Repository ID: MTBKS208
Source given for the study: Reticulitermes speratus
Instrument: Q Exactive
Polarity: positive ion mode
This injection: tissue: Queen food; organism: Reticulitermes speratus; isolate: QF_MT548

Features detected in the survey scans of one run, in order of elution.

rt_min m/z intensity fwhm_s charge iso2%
45.05 472.8404 8.6e4 10 - -
45.05 533.7526 7.9e4 8 - -
45.05 562.7365 7.6e4 10 - -
45.05 484.8980 5.6e4 10 - -
45.05 379.0133 5.1e4 8 - -
45.05 537.7469 4.7e4 10 - -
45.05 554.8690 4.6e4 10 - -
45.05 517.7785 4.3e4 10 - -
45.05 377.8458 2.9e4 141 - -
45.05 287.2722 2.6e4 133 - -
45.08 287.2004 3.1e4 155 - -
45.08 248.1857 3.1e4 15 - -
45.12 446.8879 2.8e4 41 - -
45.14 484.7807 2.6e4 34 - -
45.14 334.2219 2.3e4 64 - -
45.17 304.2870 3.4e4 26 - -
45.20 304.1784 5.2e4 44 - -
45.24 470.8455 6.5e4 11 - -
45.30 304.1990 6.2e4 25 - -
45.33 316.8576 2.5e4 49 - -
45.39 480.8344 2.4e4 28 - -
45.39 287.1700 2.3e4 31 - -
45.41 304.2249 6.5e4 90 - -
45.41 304.2028 5.7e4 14 - -
45.41 361.9126 2.3e4 162 - -
45.43 573.9004 1.1e5 11 - -
45.43 281.1656 2.5e4 122 - -
45.49 304.2982 1.0e5 25 - -
45.49 287.2681 2.4e4 41 - -
45.56 287.2083 4.9e4 73 - -
45.59 304.2925 4.0e4 25 - -
45.59 305.2359 3.6e4 158 - -
45.59 468.5146 2.4e4 10 - -
45.71 291.8631 6.3e4 286 - -
45.71 328.8850 2.4e4 106 - -
45.73 305.2686 3.8e4 23 - -
45.73 289.2370 2.3e4 93 - -
45.79 394.3527 3.1e4 38 - -
45.81 578.6237 5.8e4 11 - -
45.85 304.3024 8.2e4 27 - -
